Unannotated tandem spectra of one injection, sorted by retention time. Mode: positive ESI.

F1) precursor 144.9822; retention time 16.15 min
88.0237,100.00 121.9663,87.89 79.0185,58.25 123.9645,35.99 97.0289,15.19 122.0194,11.49 56.9657,11.25 62.9299,10.16 144.9821,8.18 103.9559,8.12 90.0200,5.05 70.0132,4.62 64.9280,4.30 124.0151,2.98 105.9540,2.85 122.9702,2.46 111.9952,2.35 102.9898,2.25 81.0149,2.16 111.0394,1.33 102.0918,1.26 102.0343,1.24 89.0214,1.06

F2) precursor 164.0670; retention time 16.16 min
100.0247,100.00 118.0350,35.72 142.9669,21.72 82.0144,13.15 102.0223,11.98 101.0255,10.43 123.0404,10.11 119.0361,5.38 141.0509,5.32 120.0325,3.85 121.9578,3.68 94.0655,3.27 84.0116,2.15 140.9723,2.04 124.0428,1.75 122.0604,1.56 140.0301,1.49 132.0810,1.32 119.0858,1.15 125.0376,1.13 123.9553,1.06 138.0551,1.04

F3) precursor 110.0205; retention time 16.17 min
93.0578,100.00 108.0811,77.05 87.0046,27.98 97.0100,26.17 88.0047,15.01 94.0610,11.08 96.0097,9.22 106.0150,5.11 100.0116,5.09 98.0079,4.48 89.0025,3.40 86.0069,1.65 84.0030,1.04

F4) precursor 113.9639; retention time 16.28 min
71.0298,100.00 80.0350,59.23 72.0285,14.20 91.0016,12.83 81.0337,9.17 92.0000,6.83 100.0247,4.50 92.9994,4.11 83.0386,3.77 98.0076,3.59 89.0402,3.49 62.0245,2.58 94.0454,2.52 100.0066,2.38 89.0022,2.07 101.0055,2.01 91.0580,1.76 92.0438,1.49 82.0144,1.44 74.0607,1.37 69.0705,1.17 99.0062,1.03

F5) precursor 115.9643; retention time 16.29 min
71.0298,100.00 80.0350,39.43 72.0285,18.65 92.0000,7.37 81.0337,6.90 91.0016,6.88 92.9994,5.58 83.0384,5.20 100.0247,4.59 114.0915,3.66 94.0455,3.49 62.0245,3.10 74.0608,1.30 89.0402,1.24 82.0143,1.22 91.0579,1.14 92.0438,1.00

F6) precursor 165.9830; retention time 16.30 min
84.9602,100.00 100.0247,19.79 102.9706,16.65 142.9669,10.66 118.0351,7.76 143.9967,7.66 125.9862,7.45 102.0221,5.61 101.0252,3.98 120.9807,3.40 82.0145,2.75 120.0325,2.75 123.0402,2.11 119.0359,2.06 125.9642,1.91 165.9833,1.24 94.0656,1.13 111.9947,1.02

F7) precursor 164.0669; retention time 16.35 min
100.0247,100.00 118.0351,40.14 142.9669,25.68 82.0144,14.88 101.0255,13.46 123.0404,12.09 102.0222,12.05 119.0360,6.30 141.0508,5.37 120.0326,4.83 94.0656,3.43 138.0549,2.58 122.0602,2.44 121.9579,2.38 58.9985,2.23 124.0405,2.16 120.0810,1.84 142.0524,1.55 123.9549,1.52 140.0299,1.49 137.0963,1.47 140.9727,1.35 83.0153,1.24 125.0380,1.17

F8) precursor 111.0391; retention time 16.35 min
87.0046,100.00 97.0099,95.70 88.0047,53.86 98.0075,49.85 96.0098,35.21 100.0115,28.96 106.0154,23.80 109.0841,23.46 94.0612,23.11 89.0018,23.00 107.0131,7.59 93.0582,6.37 77.9989,5.65 78.9994,5.03 84.9723,4.24 78.9414,4.09

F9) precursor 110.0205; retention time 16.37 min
93.0577,100.00 108.0810,74.95 97.0099,30.49 87.0046,25.95 88.0047,14.92 94.0611,13.48 96.0098,9.52 89.0023,5.37 100.0116,5.27 98.0077,4.91 106.0149,3.16 107.0122,1.28

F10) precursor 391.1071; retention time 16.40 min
149.0233,100.00 376.2596,43.70 57.0708,14.55 71.0863,12.26 150.0269,8.13 90.9771,7.55 184.8890,5.55 167.0340,4.57 92.1266,4.31 129.0702,2.92 212.1316,2.43 71.0492,1.96

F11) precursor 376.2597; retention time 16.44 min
376.2589,100.00 90.9771,14.29 293.1861,6.70 302.1858,5.89 57.0707,3.84 184.8896,3.00 158.9645,2.82 292.2013,2.51 286.8697,2.47 349.7644,2.27 98.0307,2.08 124.9015,2.01 173.1831,1.95

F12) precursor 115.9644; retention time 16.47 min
71.0298,100.00 80.0350,40.45 72.0285,17.70 81.0336,6.94 91.0016,6.52 92.0000,6.18 83.0384,4.95 100.0247,4.83 92.9994,4.77 62.0245,3.82 114.0916,3.68 94.0455,2.76 72.0451,2.30 89.0401,1.51 82.0143,1.45 91.0578,1.44 74.0607,1.37 92.0435,1.25 76.0400,1.10 100.0067,1.06

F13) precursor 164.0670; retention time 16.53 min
100.0247,100.00 118.0351,41.89 142.9669,27.78 101.0255,13.22 82.0144,13.01 102.0222,12.54 123.0404,11.36 141.0508,6.14 120.0326,5.70 119.0358,5.28 94.0658,4.01 122.0603,2.57 124.0406,2.52 140.0294,2.15 121.9575,2.09 120.0811,2.06 123.9552,1.91 123.0801,1.75 138.0549,1.71 142.0521,1.66 164.0701,1.49 83.0150,1.49 58.9985,1.41 137.0964,1.35 107.0864,1.32 105.0340,1.31 125.0388,1.23 142.0257,1.19 122.0958,1.17 84.0118,1.08 148.0754,1.01

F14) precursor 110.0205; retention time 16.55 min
93.0578,100.00 108.0811,73.39 87.0046,23.85 97.0100,21.08 88.0047,12.81 94.0611,10.77 96.0096,9.81 98.0077,6.43 89.0025,3.63 106.0151,3.56 100.0115,3.34 107.0129,1.11

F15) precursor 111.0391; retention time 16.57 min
97.0099,100.00 87.0045,91.31 88.0048,60.21 98.0074,41.14 94.0609,30.49 96.0098,27.25 89.0020,26.59 100.0115,22.84 106.0150,19.63 109.0846,18.59 107.0128,8.80 69.0707,4.98 77.9993,4.48 93.0573,4.31 72.9379,3.83 72.0818,2.78 79.8726,2.75

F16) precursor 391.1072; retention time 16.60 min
149.0234,100.00 376.2592,46.88 71.0863,17.75 57.0708,14.20 150.0269,9.20 90.9771,7.18 184.8896,6.28 167.0345,6.10 327.7853,2.78 160.9613,2.56 241.8154,2.42 109.0643,2.28 53.0379,2.21

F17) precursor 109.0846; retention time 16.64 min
93.0578,100.00 87.0046,12.47 97.0099,9.39 109.0843,7.34 94.0610,6.95 88.0048,5.01 96.0097,4.21 106.0151,1.83 69.0707,1.05

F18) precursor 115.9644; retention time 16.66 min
71.0298,100.00 80.0350,38.99 72.0285,17.46 91.0016,6.49 81.0337,6.43 83.0384,5.79 92.0000,5.58 100.0246,5.04 92.9993,4.19 114.0916,3.76 94.0455,3.31 62.0244,3.30 74.0607,1.68 91.0581,1.45 89.0403,1.39 76.0401,1.35 92.0438,1.25 82.0143,1.17 74.0970,1.12

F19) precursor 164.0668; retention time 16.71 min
100.0247,100.00 118.0351,34.81 142.9668,27.42 101.0254,13.04 82.0143,12.52 123.0404,12.15 102.0223,11.01 119.0362,6.37 141.0509,5.22 120.0323,4.81 138.0548,3.40 94.0657,3.20 121.9579,2.62 123.0550,1.66 122.0605,1.64 140.9725,1.63 120.0810,1.58 84.0118,1.36 123.9554,1.32 140.0298,1.22 124.0406,1.21 135.0810,1.20 125.0379,1.18 125.0594,1.18 123.0806,1.12 142.0258,1.12 164.0696,1.02 83.0150,1.01

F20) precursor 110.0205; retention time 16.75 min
93.0577,100.00 108.0810,69.29 97.0099,23.85 87.0045,23.39 88.0047,12.45 94.0610,10.39 96.0096,7.93 98.0071,7.48 100.0114,5.51 89.0025,3.60 106.0149,3.34 86.0069,1.93 69.0706,1.74 88.0395,1.10

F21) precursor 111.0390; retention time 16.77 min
97.0099,100.00 87.0045,69.58 88.0047,57.52 98.0078,34.69 96.0098,25.44 109.0844,24.17 94.0610,23.28 89.0021,23.22 106.0151,18.42 100.0117,13.94 107.0133,5.06 69.0706,4.91 58.8928,3.69

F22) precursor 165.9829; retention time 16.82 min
84.9603,100.00 100.0248,19.54 102.9706,16.58 142.9669,12.79 118.0351,9.95 143.9968,8.04 125.9863,7.74 102.0224,6.34 120.9809,6.21 101.0253,4.57 82.0144,3.85 123.0405,2.68 120.0326,2.23 119.0362,2.13 125.9642,1.91 165.9830,1.75 94.0656,1.66 143.9673,1.56 141.0508,1.52 125.9723,1.43 111.9949,1.33 102.9489,1.20 162.0069,1.14

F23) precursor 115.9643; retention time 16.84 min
71.0298,100.00 80.0350,41.63 72.0285,19.37 81.0336,7.06 91.0016,6.30 92.0000,5.85 100.0248,5.54 83.0384,4.67 114.0916,4.50 92.9994,4.23 94.0455,3.07 62.0246,2.56 91.0578,1.88 92.0434,1.72 74.0608,1.62 82.0144,1.57 89.0399,1.33 76.0398,1.26 101.0254,1.04

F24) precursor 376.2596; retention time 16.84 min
376.2594,100.00 90.9771,16.16 302.1852,12.78 293.1864,7.27 57.0706,4.10 292.2024,2.77 303.1885,2.44 259.1461,2.31 231.1670,2.15

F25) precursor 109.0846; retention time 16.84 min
93.0578,100.00 87.0045,10.55 97.0099,7.47 94.0611,7.35 109.0844,6.98 88.0047,6.74 96.0098,5.25 106.0151,1.44

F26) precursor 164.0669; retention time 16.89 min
100.0247,100.00 118.0351,42.65 142.9669,24.90 101.0254,14.04 82.0144,13.45 102.0222,12.52 123.0404,10.49 141.0506,6.11 120.0322,6.00 119.0359,5.56 94.0657,3.20 122.0601,2.97 121.9575,2.87 124.0406,2.41 138.0555,2.35 83.0151,2.23 123.0804,2.08 123.0553,2.04 164.0702,1.98 140.9723,1.88 123.9541,1.56 58.9986,1.31 147.0815,1.31 120.0811,1.29 137.0464,1.25 143.0481,1.24 119.9514,1.21 148.0765,1.21 125.0371,1.16 123.0634,1.16 83.9309,1.10 57.0706,1.10 125.1596,1.06 125.0588,1.06 92.1263,1.02 121.1016,1.01

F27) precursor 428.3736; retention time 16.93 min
309.2783,100.00 310.2811,26.88 428.3761,6.32 90.9770,5.61 426.2208,3.92 339.3258,3.60 324.3293,3.55 95.0858,2.85 69.0705,2.75 311.2934,2.66 184.8899,2.55 83.0860,2.50 73.0683,2.16 312.8476,2.16 354.8396,2.14 302.0951,1.88 88.0560,1.86

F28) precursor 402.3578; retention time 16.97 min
283.2628,100.00 129.0180,36.04 185.0806,30.69 284.2662,21.53 157.0128,17.57 90.9770,6.60 184.8885,6.01 311.2959,5.88 95.0861,5.57 402.3558,5.41 61.0292,4.53 118.9766,3.67 89.0603,3.66 133.0867,3.63 184.9643,3.60 92.9162,3.56 171.9050,3.51 308.9022,3.38 224.0191,3.27 57.0138,3.09 57.0707,2.47

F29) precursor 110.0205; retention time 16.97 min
93.0577,100.00 108.0810,80.37 97.0099,27.29 88.0046,18.73 87.0045,18.51 94.0609,12.43 98.0074,9.94 96.0097,8.54 100.0114,6.52 106.0149,4.72 89.0023,3.60 86.0068,2.56 66.0471,1.51

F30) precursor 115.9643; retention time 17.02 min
71.0298,100.00 80.0350,40.23 72.0285,17.68 81.0336,7.99 83.0384,5.64 100.0247,5.36 91.0016,5.20 92.0000,4.80 114.0915,4.68 94.0455,3.91 92.9994,3.81 62.0245,2.76 72.0449,2.66 76.0399,2.15 74.0607,1.88 91.0577,1.68 92.0434,1.57 82.0144,1.49 74.0970,1.37 89.0401,1.23

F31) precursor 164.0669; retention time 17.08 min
100.0247,100.00 118.0351,36.82 142.9668,27.15 101.0253,14.25 82.0144,13.89 123.0403,13.49 102.0223,11.29 141.0510,5.98 119.0360,5.55 94.0657,5.21 120.0326,3.78 124.0400,3.34 138.0551,3.26 122.0601,2.91 120.0807,2.53 123.0553,2.04 119.0859,1.99 121.9575,1.98 164.0692,1.86 83.0149,1.84 123.0804,1.84 143.0485,1.73 125.0960,1.66 140.0304,1.48 137.0465,1.26 142.0263,1.26 132.0813,1.16

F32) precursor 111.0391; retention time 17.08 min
97.0098,100.00 87.0045,87.60 88.0047,52.78 96.0099,28.88 94.0609,28.27 98.0077,28.15 100.0114,24.82 109.0845,22.73 89.0024,17.65 106.0152,11.77 107.0126,9.48 60.0731,4.44

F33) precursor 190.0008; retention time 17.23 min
128.0193,100.00 146.0298,21.61 105.9633,17.77 149.0235,16.14 110.0088,11.91 151.0355,10.72 100.0247,10.65 149.9531,5.86 123.9648,4.34 121.9662,4.06 62.9825,3.02 167.9637,2.93 118.0355,2.91 106.9052,2.79 105.0036,2.76 86.9932,2.41 118.9496,1.97 120.9651,1.79 82.0144,1.47 167.0554,1.45 147.9317,1.42 144.9825,1.35 108.9044,1.33 165.9644,1.23 107.9672,1.16 146.9798,1.14 150.0273,1.13 121.9737,1.11

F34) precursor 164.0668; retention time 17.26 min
100.0247,100.00 118.0351,36.25 142.9668,28.32 82.0143,13.15 102.0223,12.05 101.0255,11.88 123.0404,10.39 94.0656,5.91 141.0509,5.13 120.0325,4.95 119.0362,4.76 122.0603,4.22 120.0810,3.21 84.0119,3.08 124.0406,3.01 138.0550,2.79 123.0804,2.65 137.0965,2.32 121.9581,2.21 125.0962,2.15 140.9731,1.81 107.0862,1.70 119.0860,1.41 147.0805,1.37 154.1924,1.37 83.0152,1.33 65.0035,1.15

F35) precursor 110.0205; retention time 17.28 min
93.0578,100.00 108.0811,81.69 97.0100,21.07 87.0046,17.82 94.0611,13.43 88.0048,10.23 98.0078,6.73 96.0098,5.31 100.0115,4.77 106.0154,4.35 89.0024,1.88 101.9860,1.38 98.0133,1.36 100.8992,1.28 85.0260,1.17

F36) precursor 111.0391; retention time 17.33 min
97.0100,100.00 87.0046,74.51 88.0048,68.07 98.0076,48.61 94.0612,26.56 109.0845,26.56 96.0098,26.42 100.0117,21.61 89.0024,16.74 106.0154,15.36 107.0129,12.46 93.0576,6.45 78.9996,5.26 72.9377,4.75 55.9629,3.96

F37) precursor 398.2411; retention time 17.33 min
398.2406,100.00 311.2950,14.84 352.3589,8.98 283.2643,7.78 95.0859,7.72 161.0294,7.30 309.2793,6.60 83.0858,5.98 133.9753,5.98 121.1019,5.45 115.9645,5.17 81.0706,5.02 291.2585,4.91 109.1019,4.76 204.8948,4.76 71.0864,4.75 310.3125,4.73 184.8906,4.46 285.2409,4.34 75.9224,4.24 57.0706,4.22 70.0661,4.19

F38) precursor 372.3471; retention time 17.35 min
283.2629,100.00 284.2668,20.72 372.3473,10.85 184.8894,9.19 90.9773,6.71 283.2934,5.65 89.0602,3.27 57.0707,3.12 109.0360,2.94 71.0863,2.90 272.7140,2.74 292.6846,2.49

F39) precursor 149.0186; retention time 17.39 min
108.0810,100.00 123.9645,26.29 93.0577,17.97 128.0193,11.74 109.0844,7.69 64.9280,4.73 84.0449,4.35 100.0245,3.36 87.0044,2.20 146.9804,2.11 146.0297,1.98 105.9540,1.96 102.0554,1.68 62.9825,1.64 105.0035,1.46 124.9680,1.35 94.0611,1.25 118.0350,1.24 110.0090,1.13 130.0500,1.13

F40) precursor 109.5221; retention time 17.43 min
93.0578,100.00 97.0099,14.17 87.0045,11.08 88.0048,7.98 94.0610,7.57 96.0098,4.55 106.0151,2.67 100.0115,2.02

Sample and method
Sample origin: Streptomyces nojiriensis
MS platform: Q Exactive HF
Study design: Test upload of LC-MS data from Streptomyces nojiriensis, strain JCM3382, with three runs that appear to be replicates.
Sample: strain: JCM3382
Study: Test upload 20210730 test Data set
Tags: none
